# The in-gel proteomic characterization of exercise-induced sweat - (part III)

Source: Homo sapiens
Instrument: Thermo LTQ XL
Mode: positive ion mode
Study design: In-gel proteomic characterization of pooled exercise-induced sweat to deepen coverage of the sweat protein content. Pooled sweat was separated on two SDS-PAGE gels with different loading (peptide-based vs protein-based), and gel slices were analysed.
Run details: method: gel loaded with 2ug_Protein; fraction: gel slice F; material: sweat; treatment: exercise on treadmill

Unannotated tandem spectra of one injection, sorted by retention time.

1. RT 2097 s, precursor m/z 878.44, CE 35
strong (>30%): 765.51 850.45 859.98 860.67 861.52
medium (5-30%): 664.30 761.50 779.50 833.43 843.46

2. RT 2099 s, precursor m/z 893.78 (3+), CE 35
strong (>30%): 661.50 748.43 822.96 847.50 867.38 873.73 875.42 876.43 916.88 966.50

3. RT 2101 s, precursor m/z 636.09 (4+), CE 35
strong (>30%): 618.30 619.30 627.28 766.57 781.36
medium (5-30%): 572.53 617.39 626.64 742.95 760.71

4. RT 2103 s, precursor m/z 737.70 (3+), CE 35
strong (>30%): 403.29 663.45 711.08 726.48 791.51 896.50 905.39 997.79 1032.95 1033.69

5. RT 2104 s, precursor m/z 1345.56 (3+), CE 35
strong (>30%): 1544.13 1608.67 1689.61
medium (5-30%): 657.11 944.14 1017.08 1463.13 1470.99 1616.58 1872.12

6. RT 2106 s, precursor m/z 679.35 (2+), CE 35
strong (>30%): 782.45 895.53
medium (5-30%): 445.09 530.15 558.18 576.38 659.26 661.44 669.62 1058.65

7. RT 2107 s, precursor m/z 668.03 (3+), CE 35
strong (>30%): 871.54
medium (5-30%): 427.32 649.24 650.26 658.53 713.06 813.95 853.51 945.14 1129.50

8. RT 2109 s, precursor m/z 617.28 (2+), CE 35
strong (>30%): 301.27 345.23 599.14 608.44 889.59 933.47 960.50
medium (5-30%): 246.13 598.22 726.40

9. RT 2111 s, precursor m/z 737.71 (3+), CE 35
strong (>30%): 403.20 663.41 711.08 726.49 766.42 791.50 878.49 905.54 997.81 1033.30

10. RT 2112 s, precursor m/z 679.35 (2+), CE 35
strong (>30%): 782.40 895.55
medium (5-30%): 445.05 530.24 558.19 576.24 659.34 660.63 661.48 1058.62

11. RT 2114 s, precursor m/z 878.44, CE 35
strong (>30%): 765.53 850.47 860.52 861.46
medium (5-30%): 551.35 761.38 779.34 833.43 843.41 859.56

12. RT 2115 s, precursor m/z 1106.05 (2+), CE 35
strong (>30%): 878.60 1087.61 1088.64 1089.48 1091.50 1220.74 1333.77 1432.79 1547.81 1548.85

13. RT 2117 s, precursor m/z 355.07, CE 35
strong (>30%): 266.95
medium (5-30%): 285.04 337.13
weak (<5%): 339.11

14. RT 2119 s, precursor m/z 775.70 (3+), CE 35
strong (>30%): 513.36 600.57 758.19 763.90 854.40 898.11
medium (5-30%): 757.49 810.97 907.20 1063.49

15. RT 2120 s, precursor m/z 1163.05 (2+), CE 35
strong (>30%): 513.36 932.61 1045.66 1145.01 1145.71 1262.73 1263.86 1375.77
medium (5-30%): 1132.47 1393.62

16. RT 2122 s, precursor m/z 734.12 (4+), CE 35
strong (>30%): 301.22 716.58 817.70 889.44 907.97 1165.57
medium (5-30%): 464.32 715.81 890.43 960.56

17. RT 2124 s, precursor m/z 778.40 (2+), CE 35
strong (>30%): 756.86 759.52 760.64 837.52
medium (5-30%): 447.32 719.35 750.53 761.59 765.87 1309.90

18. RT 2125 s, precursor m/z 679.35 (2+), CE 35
strong (>30%): 661.43 782.46 895.65
medium (5-30%): 303.19 445.10 530.24 558.23 660.45 669.60 1058.62

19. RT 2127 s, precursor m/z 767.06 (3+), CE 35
strong (>30%): 1068.85 1077.31
medium (5-30%): 605.57 653.14 755.56 977.61 1020.74 1059.48 1060.23 1068.18

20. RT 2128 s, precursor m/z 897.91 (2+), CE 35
strong (>30%): 690.47 777.42 1000.41
medium (5-30%): 447.26 633.40 880.37 1003.51 1018.50 1087.44 1330.59

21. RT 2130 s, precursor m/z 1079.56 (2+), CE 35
strong (>30%): 329.29 950.62 1062.45 1208.59 1829.93 1830.92
medium (5-30%): 740.53 1061.35 1190.46 1811.90

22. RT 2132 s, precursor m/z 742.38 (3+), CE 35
strong (>30%): 530.37 677.53 710.06 711.10 720.08 724.33 731.07 766.54 805.53 1033.24

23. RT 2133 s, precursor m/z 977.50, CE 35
strong (>30%): 913.60
medium (5-30%): 633.49 701.36 718.35 798.61 862.44 958.02 959.37 960.46
weak (<5%): 814.36

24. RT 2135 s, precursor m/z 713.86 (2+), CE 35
strong (>30%): 458.39 621.50 821.54 922.68 1180.71
medium (5-30%): 232.12 345.29 681.95 1051.64 1195.50

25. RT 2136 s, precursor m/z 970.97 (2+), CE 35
strong (>30%): 840.18 848.67 878.48 896.74 905.21 1120.62
medium (5-30%): 950.54 954.12 991.64 1063.55

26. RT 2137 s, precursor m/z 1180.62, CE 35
strong (>30%): 1162.65
medium (5-30%): 922.70 1051.63 1136.86 1144.68 1163.82
weak (<5%): 687.10 818.40 1118.66 1150.63

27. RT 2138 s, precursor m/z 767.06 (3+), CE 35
strong (>30%): 748.88 755.55 977.55 1068.06 1068.78 1077.24
medium (5-30%): 596.63 745.32 749.55 758.02

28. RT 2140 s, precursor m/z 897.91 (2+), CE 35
strong (>30%): 690.50 777.50 1000.44
medium (5-30%): 447.27 633.39 778.48 879.79 880.60 1018.47 1330.52

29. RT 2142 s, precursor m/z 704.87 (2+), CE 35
strong (>30%): 668.40 781.50 944.56 1045.61 1158.70
medium (5-30%): 447.17 505.45 610.20 686.95 723.32

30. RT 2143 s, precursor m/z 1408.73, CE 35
strong (>30%): 668.41 1157.61 1390.69
medium (5-30%): 505.39 723.30 781.51 863.33 1044.47 1244.61 1372.61

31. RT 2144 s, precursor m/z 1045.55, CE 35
strong (>30%): 505.32 663.34 668.41 681.39 776.40 781.67 794.37 881.44 1001.51 1027.56

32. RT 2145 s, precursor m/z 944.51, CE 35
strong (>30%): 505.36 668.38 693.39 780.40 926.49
medium (5-30%): 404.27 580.29 598.29 666.34 711.29

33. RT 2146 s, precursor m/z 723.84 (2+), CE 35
strong (>30%): 650.86 660.04 692.95 702.05 715.11
medium (5-30%): 629.03 638.05 705.81 706.56 709.26

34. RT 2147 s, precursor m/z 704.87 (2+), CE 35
strong (>30%): 668.39 781.41 944.58 1045.58 1158.62
medium (5-30%): 505.33 610.22 686.95 695.92 723.38

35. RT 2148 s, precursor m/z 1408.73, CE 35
strong (>30%): 668.32 1044.46 1157.51 1390.74
medium (5-30%): 723.34 781.46 994.48 1139.52 1244.64 1372.75

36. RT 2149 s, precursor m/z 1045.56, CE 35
strong (>30%): 505.41 668.52 681.29 776.38 781.52 794.37 881.51 1001.54 1027.57
medium (5-30%): 663.23

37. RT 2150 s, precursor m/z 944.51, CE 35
strong (>30%): 505.34 580.25 668.39 693.40 780.39 926.56
medium (5-30%): 404.36 598.22 649.27 711.32

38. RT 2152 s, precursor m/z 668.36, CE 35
strong (>30%): 407.19 632.39 650.49
medium (5-30%): 234.14 304.04 391.07 404.41 435.23 504.22 522.33

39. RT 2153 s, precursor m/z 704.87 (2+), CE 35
strong (>30%): 668.39 781.48 944.60 1045.62 1158.67
medium (5-30%): 447.22 505.34 610.17 687.05 723.34

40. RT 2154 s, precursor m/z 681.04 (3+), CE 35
strong (>30%): 915.38
medium (5-30%): 610.57 716.27 801.76 858.76 906.71
weak (<5%): 604.79

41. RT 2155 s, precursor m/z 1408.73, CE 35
strong (>30%): 668.44 1390.66
medium (5-30%): 723.47 781.51 863.42 944.65 1044.46 1157.65 1244.64 1372.65

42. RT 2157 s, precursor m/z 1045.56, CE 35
strong (>30%): 505.32 668.36 681.35 781.53 794.48 881.50 1001.57 1027.59
medium (5-30%): 404.27 776.46

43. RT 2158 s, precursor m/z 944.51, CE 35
strong (>30%): 505.43 668.41 693.40 780.37 926.60
medium (5-30%): 487.40 580.30 598.27 711.46 925.86

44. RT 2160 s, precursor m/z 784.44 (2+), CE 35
strong (>30%): 941.62 1028.63
medium (5-30%): 486.31 496.32 540.35 601.35 609.33 627.40 766.56 1141.83

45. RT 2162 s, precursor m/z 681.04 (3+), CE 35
strong (>30%): 915.20
medium (5-30%): 610.56 653.41 662.50 663.38 708.36 716.13 801.51 858.62 906.96

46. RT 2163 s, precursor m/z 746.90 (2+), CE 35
strong (>30%): 416.34 530.40 549.39 643.41 714.51 724.55 728.69 831.47 944.63 1077.44

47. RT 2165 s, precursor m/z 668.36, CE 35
strong (>30%): 304.14 404.43 407.33 632.37 650.41
medium (5-30%): 234.17 504.32 522.22 523.93 615.55

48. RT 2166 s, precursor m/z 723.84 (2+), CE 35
strong (>30%): 650.83 659.94 693.06 701.93 706.08 715.04
medium (5-30%): 638.09 641.96 679.94 709.06

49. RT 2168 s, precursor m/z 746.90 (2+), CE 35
strong (>30%): 416.29 530.37 549.51 831.53 944.79 1077.51
medium (5-30%): 643.46 662.53 728.97 963.48

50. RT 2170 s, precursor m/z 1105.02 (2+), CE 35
strong (>30%): 513.41 929.35 932.57 1087.35 1175.63 1262.74 1263.74
medium (5-30%): 947.38 1259.62 1277.57

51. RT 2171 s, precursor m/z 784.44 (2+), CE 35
strong (>30%): 941.61 1028.62
medium (5-30%): 486.34 496.29 601.33 609.27 627.30 696.95 765.51 766.48

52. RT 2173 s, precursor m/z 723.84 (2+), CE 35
strong (>30%): 650.87 659.99 692.83 701.95 706.16 714.84
medium (5-30%): 629.01 637.87 705.45 709.01

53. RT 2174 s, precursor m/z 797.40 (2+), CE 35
strong (>30%): 495.40 765.84 778.30 779.29 780.16 1082.65 1099.57
medium (5-30%): 608.42 775.05 920.63

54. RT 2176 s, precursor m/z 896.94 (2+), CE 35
strong (>30%): 331.22 725.35 802.48 878.99 1050.61 1051.64 1149.67 1444.62 1462.68
medium (5-30%): 949.60

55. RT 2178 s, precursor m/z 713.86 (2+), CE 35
strong (>30%): 621.48 690.77 691.57 922.72 1180.70
medium (5-30%): 345.30 458.39 682.06 695.27 821.56

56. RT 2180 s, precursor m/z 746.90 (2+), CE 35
strong (>30%): 416.36 530.35 724.32 725.03 728.32 729.01 736.31 831.54 944.52 1077.48

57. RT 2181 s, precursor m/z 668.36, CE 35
strong (>30%): 404.31 407.19 650.36
medium (5-30%): 234.26 304.17 504.28 522.26 615.41 632.49 633.40

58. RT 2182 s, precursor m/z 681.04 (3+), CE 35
strong (>30%): 915.27
medium (5-30%): 610.61 663.40 801.45 858.74 906.44
weak (<5%): 604.75 662.53 708.42 802.11

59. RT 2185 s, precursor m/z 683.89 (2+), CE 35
strong (>30%): 462.34 567.86 575.45 665.48 666.18 668.94 789.60 890.67 1053.57 1152.63

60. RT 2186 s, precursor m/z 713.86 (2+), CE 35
strong (>30%): 458.49 621.46 691.06 922.53 1180.71
medium (5-30%): 682.02 691.90 695.89 821.61 1195.57
